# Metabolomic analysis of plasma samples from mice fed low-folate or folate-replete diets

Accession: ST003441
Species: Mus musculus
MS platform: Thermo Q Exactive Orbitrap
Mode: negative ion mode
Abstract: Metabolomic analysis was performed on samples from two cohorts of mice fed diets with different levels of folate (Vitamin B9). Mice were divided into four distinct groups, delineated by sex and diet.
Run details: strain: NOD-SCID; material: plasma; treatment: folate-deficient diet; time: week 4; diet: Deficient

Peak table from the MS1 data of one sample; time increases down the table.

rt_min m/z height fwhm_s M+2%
9.58 215.812 2.6e4 15 -
9.58 168.837 2.2e4 11 -
9.60 222.044 1.5e5 11 -
9.60 202.120 3.9e4 17 -
9.60 218.812 3.9e4 19 -
9.60 268.902 2.8e4 74 -
9.60 292.017 2.1e4 6 -
9.60 172.831 2.1e4 8 -
9.62 131.072 2.0e4 8 -
9.64 286.913 1.8e5 69 -
9.64 145.051 9.9e4 14 -
9.64 225.100 7.6e4 11 -
9.64 162.049 2.9e4 16 -
9.64 144.067 2.1e4 18 -
9.64 226.109 1.9e4 27 -
9.66 207.831 8.7e4 139 -
9.66 294.766 4.2e4 90 -
9.66 297.918 3.8e4 25 -
9.66 170.046 2.6e4 18 -
9.66 176.930 2.6e4 16 -
9.66 221.082 2.3e4 21 -
9.66 197.082 2.2e4 18 -
9.66 78.967 2.2e4 36 -
9.66 269.213 1.9e4 20 -
9.66 219.940 1.8e4 13 -
9.66 195.940 1.8e4 13 -
9.68 86.025 4.1e4 27 -
9.68 371.067 2.5e4 17 -
9.68 265.020 2.0e4 11 -
9.70 324.094 9.9e4 13 -
9.70 251.032 9.0e4 12 -
9.70 166.030 2.9e4 8 -
9.70 204.052 2.6e4 8 -
9.70 261.073 2.4e4 6 -
9.70 294.904 2.3e4 12 -
9.70 196.903 2.2e4 8 -
9.70 366.887 2.0e4 16 -
9.70 279.907 1.9e4 10 -
9.72 217.083 1.4e5 11 -
9.72 239.066 2.9e4 12 -
9.72 199.073 2.2e4 8 -
9.72 337.078 2.1e4 13 -
9.72 167.054 1.9e4 11 -
9.74 284.099 1.7e5 12 -
9.74 272.087 7.8e4 12 -
9.74 288.106 3.5e4 11 -
9.74 140.036 2.1e4 17 -
9.74 310.878 2.0e4 8 -
9.74 255.040 1.9e4 10 -
9.76 896.908 4.5e4 13 -
9.76 144.016 3.4e4 10 -
9.76 145.992 3.3e4 10 -
9.76 293.079 3.2e4 11 -
9.76 281.087 2.3e4 8 -
9.76 173.082 2.0e4 80 -
9.76 319.900 1.9e4 21 -
9.76 166.958 1.8e4 6 -
9.76 172.062 1.8e4 15 -
9.78 235.067 1.9e5 8 -
9.78 166.018 1.3e5 12 -
9.78 313.932 8.5e4 79 -
9.78 231.982 6.3e4 11 -
9.78 279.000 5.6e4 12 -
9.78 265.083 4.7e4 13 -
9.78 235.954 4.7e4 43 -
9.78 79.957 4.5e4 42 -
9.78 182.013 4.4e4 12 -
9.78 315.124 4.2e4 10 -
9.78 166.010 3.8e4 11 -
9.78 271.974 3.6e4 11 -
9.78 299.983 2.2e4 6 -
9.78 315.061 2.2e4 5 -
9.78 159.993 2.0e4 6 -
9.78 249.980 1.8e4 8 -
9.80 74.025 1.2e5 13 -
9.80 144.028 8.2e4 12 -
9.80 77.029 2.6e4 8 -
9.80 341.975 2.5e4 5 -
9.80 141.056 1.9e4 35 -
9.82 282.008 1.4e5 11 -
9.82 337.968 1.0e5 11 -
9.82 279.998 4.6e4 12 -
9.82 340.068 4.2e4 14 -
9.82 414.877 1.8e4 16 -
9.84 359.986 4.7e4 11 -
9.84 382.101 4.3e4 11 -
9.84 72.009 2.5e4 10 -
9.84 199.062 2.4e4 71 -
9.84 234.933 2.3e4 17 -
9.84 184.008 2.0e4 8 -
9.84 250.037 1.8e4 26 -
9.86 189.041 4.3e4 73 -
9.86 155.083 2.7e4 26 -
9.86 153.067 1.9e4 17 -
9.86 224.093 1.9e4 12 -
9.88 137.036 1.4e5 5 -
9.88 301.114 1.3e5 11 -
9.88 404.003 7.8e4 12 -
9.88 214.035 6.7e4 10 -
9.88 253.218 6.1e4 7 -
9.88 197.958 6.0e4 173 -
9.88 241.218 5.1e4 19 -
9.88 205.072 4.1e4 97 -
9.88 305.121 3.8e4 8 -
9.88 164.072 3.8e4 8 -
9.88 280.006 3.8e4 12 -
9.88 321.086 2.9e4 11 -
9.88 282.252 2.6e4 33 -
9.88 296.764 2.2e4 92 -
9.88 273.992 2.1e4 8 -
9.88 297.244 2.0e4 16 -
9.88 185.119 1.9e4 32 -
9.90 147.043 1.9e5 11 -
9.90 151.057 1.4e5 11 -
9.90 349.138 6.2e4 8 -
9.90 208.021 5.2e4 10 -
9.90 343.124 4.7e4 9 -
9.90 94.977 3.8e4 26 -
9.90 326.026 3.3e4 9 -
9.90 139.077 2.1e4 20 -
9.92 168.028 1.6e5 11 -
9.92 102.056 9.9e4 13 -
9.92 397.989 9.5e4 11 -
9.92 363.133 5.8e4 12 -
9.92 371.120 4.5e4 7 -
9.92 129.033 3.6e4 8 -
9.92 320.012 3.4e4 9 -
9.92 178.060 3.1e4 12 -
9.92 133.046 2.2e4 6 -
9.92 285.135 2.0e4 17 -
9.94 349.185 1.6e5 8 -
9.94 306.077 1.5e5 44 -
9.94 426.032 1.4e5 9 -
9.94 247.094 1.3e5 11 -
9.94 385.177 1.0e5 11 -
9.94 245.013 7.8e4 18 -
9.94 393.149 6.6e4 8 -
9.94 107.067 5.3e4 11 -
9.94 157.062 4.8e4 9 -
9.94 230.046 4.7e4 9 -
9.94 318.009 4.2e4 11 -
9.94 456.000 3.9e4 12 -
9.94 342.028 3.8e4 13 -
9.94 132.080 3.7e4 11 -
9.94 365.106 3.5e4 8 -
9.94 356.041 3.3e4 8 -
9.94 354.153 3.1e4 13 -
9.94 415.131 3.1e4 7 -
9.94 385.115 2.8e4 12 -
9.94 477.982 2.4e4 6 -
9.94 235.122 2.3e4 30 -
9.94 533.977 2.0e4 9 -
9.96 408.021 9.1e4 11 -
9.96 177.041 7.0e4 18 -
9.96 212.045 6.0e4 12 -
9.96 254.061 5.6e4 12 -
9.96 309.081 4.2e4 35 -
9.96 175.086 4.1e4 12 -
9.96 252.037 3.7e4 13 -
9.96 370.036 3.4e4 11 -
9.96 122.033 2.7e4 109 -
9.96 214.069 2.6e4 7 -
9.96 197.042 2.3e4 8 -
9.96 185.057 2.3e4 7 -
9.96 154.960 1.8e4 57 -
9.98 302.035 1.1e5 12 -
9.98 130.051 9.9e4 12 -
9.98 844.575 2.5e4 49 -
9.98 392.018 2.2e4 8 -
10.00 283.105 6.8e4 10 -
10.00 300.050 6.0e4 11 -
10.00 267.073 3.7e4 17 -
10.00 296.018 2.5e4 11 -
10.00 328.059 2.4e4 31 -
10.00 152.072 2.0e4 23 -
10.00 210.114 1.9e4 8 -
10.00 138.988 1.8e4 30 -
10.02 465.305 2.4e4 70 -
10.02 172.143 2.2e4 21 -
10.02 156.031 2.2e4 24 -
10.04 205.833 2.1e5 137 -
10.04 142.051 7.6e4 12 -
10.04 196.903 2.2e4 38 -
10.04 135.971 1.8e4 16 -
10.06 182.044 7.5e4 11 -
10.06 133.028 5.1e4 10 -
10.06 136.044 4.1e4 11 -
10.06 94.984 3.8e4 116 -
10.06 172.966 3.2e4 29 -
10.06 154.088 2.7e4 135 -
10.06 155.035 2.4e4 15 -
10.06 197.082 2.3e4 13 -
10.06 172.971 2.1e4 32 -
10.06 203.093 1.9e4 7 -
10.08 115.040 2.1e5 17 -
10.08 159.023 1.9e5 11 -
10.08 92.048 1.0e5 11 -
10.08 388.984 9.7e4 11 -
10.08 199.016 7.1e4 10 -
10.08 154.013 5.8e4 11 -
10.08 119.030 3.4e4 8 -
10.08 139.045 3.4e4 11 -
10.08 199.955 2.8e4 180 -
10.08 222.036 2.7e4 11 -
10.08 383.973 2.6e4 11 -
10.08 162.049 2.3e4 13 -
10.08 141.003 2.3e4 49 -
10.08 194.119 2.1e4 49 -
10.08 412.005 2.0e4 7 -
10.08 410.973 1.9e4 11 -
10.08 174.997 1.9e4 5 -
10.10 136.038 9.8e4 11 -
10.10 466.961 3.2e4 8 -
10.10 412.075 2.9e4 55 -
10.10 311.006 2.5e4 6 -
10.10 194.005 2.2e4 10 -
10.10 220.808 2.0e4 7 -
10.10 305.176 1.8e4 8 -
10.12 119.017 5.4e4 11 -
10.12 264.987 2.8e4 12 -
10.12 280.237 2.1e4 51 -
10.12 269.104 2.0e4 19 -
10.12 341.110 1.9e4 14 -
10.14 248.984 3.1e4 10 -
10.14 366.887 2.9e4 26 -
10.14 196.937 2.2e4 48 -
10.14 212.963 2.0e4 10 -
10.16 254.035 4.1e4 11 -
10.16 192.989 3.9e4 10 -
10.16 138.942 3.6e4 94 -
10.16 217.084 2.0e4 7 -
10.16 404.940 1.9e4 5 -
10.18 173.009 1.6e5 11 -
10.18 411.091 7.3e4 49 -
10.18 229.012 5.6e4 11 -
10.18 326.962 4.4e4 11 -
10.18 372.867 2.9e4 50 -
10.18 360.889 2.8e4 47 -
10.18 342.136 1.9e4 7 -
10.18 335.063 1.8e4 6 -
10.20 234.922 1.9e5 80 -
10.20 311.902 7.2e4 62 -
10.20 312.012 5.3e4 53 -
10.20 268.087 4.5e4 12 -
10.20 156.952 4.3e4 57 -
10.20 195.940 2.5e4 48 -
10.20 250.037 2.3e4 48 -
10.20 238.901 2.0e4 41 -
10.22 164.057 7.1e4 16 -
10.22 172.951 3.8e4 42 -
10.22 470.010 2.9e4 43 -
10.24 204.914 1.0e5 55 -
10.24 287.912 3.1e4 66 -
10.24 292.768 2.8e4 94 -
10.24 279.907 2.7e4 49 -
10.24 363.984 2.0e4 11 -
10.26 156.944 2.1e5 83 -
10.26 203.835 1.9e5 142 -
10.26 254.907 4.6e4 49 -
10.26 235.922 2.2e4 48 -
10.26 164.036 2.2e4 48 -
10.26 82.961 2.2e4 37 -
10.26 212.938 2.1e4 46 -
10.26 250.907 1.9e4 35 -
10.26 166.062 1.8e4 50 -
10.26 121.066 1.8e4 8 -
10.28 296.087 1.3e5 12 -
10.28 259.921 6.6e4 86 -
10.28 221.082 2.2e4 146 -
10.28 166.958 2.2e4 20 -
10.28 136.041 2.1e4 56 -
10.28 385.064 1.8e4 35 -
10.30 318.069 5.4e4 10 -
10.30 246.930 5.4e4 50 -
10.30 122.025 4.7e4 14 -
10.30 136.937 4.5e4 43 -
10.30 290.030 3.5e4 54 -
10.30 190.019 3.2e4 19 -
10.30 256.094 2.6e4 8 -
10.30 238.889 2.5e4 28 -
10.32 180.959 8.2e4 54 -
10.32 467.142 7.5e4 51 -
10.32 312.900 6.3e4 47 -
10.32 364.890 4.1e4 37 -
10.32 418.848 2.9e4 38 -
10.32 357.105 2.8e4 14 -
10.32 489.068 2.1e4 35 -
10.32 184.098 1.8e4 20 -
10.32 125.025 1.8e4 34 -
10.34 293.892 1.3e5 59 -
10.34 276.932 1.2e5 91 -
10.34 203.068 7.4e4 11 -
10.34 185.057 6.7e4 8 -
10.34 210.029 4.4e4 11 -
10.34 294.905 3.4e4 128 -
10.34 232.011 3.3e4 11 -
10.34 391.909 2.6e4 62 -
10.34 325.114 2.1e4 10 -
10.34 126.056 1.9e4 20 -
10.34 226.109 1.8e4 22 -
10.36 320.896 9.6e4 55 -
10.36 112.041 7.4e4 23 -
10.36 193.036 7.1e4 13 -
10.36 225.050 2.7e4 8 -
10.36 310.878 2.7e4 49 -
10.36 78.959 2.4e4 19 -
10.36 484.880 1.8e4 30 -
10.38 303.132 1.6e5 11 -
10.38 140.978 6.9e4 85 -
10.38 74.994 4.2e4 90 -
10.38 172.951 3.7e4 55 -
10.38 380.906 3.0e4 41 -
10.40 338.896 4.7e4 53 -
10.40 274.880 3.5e4 137 -
10.40 398.973 2.4e4 10 -
10.40 281.903 2.1e4 54 -
10.40 235.122 2.1e4 32 -
10.40 141.067 2.1e4 24 -
10.40 243.099 1.9e4 8 -
10.42 206.950 6.7e4 53 -
10.42 244.906 6.0e4 53 -
10.42 398.874 4.9e4 44 -
10.42 420.856 4.7e4 50 -
10.42 222.008 4.5e4 11 -
10.42 260.918 4.1e4 66 -
10.42 328.982 2.7e4 10 -
10.42 210.914 2.6e4 65 -
10.42 139.052 2.0e4 29 -
10.42 224.093 1.9e4 12 -
10.42 150.002 1.9e4 59 -
10.42 274.925 1.8e4 25 -
10.44 125.900 1.6e5 41 -
10.44 294.889 9.7e4 53 -
10.44 280.904 9.1e4 84 -
10.44 251.004 4.0e4 12 -
10.44 195.906 3.4e4 19 -
10.44 277.932 2.9e4 84 -
10.44 377.984 2.2e4 51 -
10.44 268.072 2.1e4 6 -
10.46 228.932 1.4e5 55 -
10.46 298.914 1.4e5 83 -
10.46 134.961 5.4e4 57 -
10.46 262.908 3.9e4 53 -
10.48 122.968 1.3e5 84 -
10.48 188.940 1.3e5 56 -
10.48 206.047 9.7e4 86 -
10.48 380.863 5.8e4 51 -
10.48 234.933 5.3e4 35 -
10.48 260.024 4.4e4 13 -
10.48 216.922 3.8e4 25 -
10.48 176.930 3.3e4 54 -
10.48 272.019 2.3e4 41 -
10.48 414.847 2.1e4 37 -
10.48 220.808 1.9e4 6 -
10.50 194.940 2.1e5 55 -
10.50 140.966 5.3e4 57 -
10.50 150.056 1.9e4 11 -
10.52 99.009 8.9e4 24 -
10.52 253.051 6.2e4 10 -
10.52 364.986 3.5e4 20 -
10.52 178.934 2.8e4 52 -
10.54 390.982 1.5e5 19 -
10.54 442.963 1.4e5 18 -
10.54 520.941 6.2e4 13 -
10.54 436.859 5.0e4 51 -
10.54 468.960 4.8e4 18 -
10.56 209.031 1.8e5 18 -
10.56 358.881 1.3e5 57 17
10.56 298.025 5.1e4 16 -
10.56 284.975 4.9e4 23 -
10.56 357.885 3.8e4 55 -
10.56 275.936 3.8e4 85 -
10.56 372.972 3.8e4 17 -
10.56 408.993 3.5e4 17 -
10.56 460.974 3.3e4 22 -
10.56 188.987 3.2e4 18 -
10.56 294.994 2.9e4 20 -
10.56 231.052 2.5e4 11 -
10.56 313.005 1.9e4 28 -
10.58 162.961 1.9e5 57 -
10.58 134.973 1.4e5 54 -
10.58 111.009 1.3e5 22 -
10.58 233.078 1.1e5 10 -
10.58 335.903 8.4e4 116 -
10.58 220.937 6.6e4 93 -
10.58 389.986 4.3e4 18 -
10.58 260.125 3.2e4 10 -
10.58 300.992 2.9e4 14 -
10.58 107.050 2.0e4 22 -
10.58 260.929 2.0e4 49 -
10.58 252.931 1.9e4 25 -
10.58 328.879 1.8e4 36 -
10.60 156.955 9.0e4 53 -
10.60 120.013 4.3e4 13 -
10.60 172.930 3.3e4 50 -
10.60 312.110 3.1e4 11 -
10.60 160.026 2.2e4 19 -
10.60 130.999 2.2e4 20 -
10.60 206.997 2.0e4 6 -
10.62 260.999 1.5e5 12 -
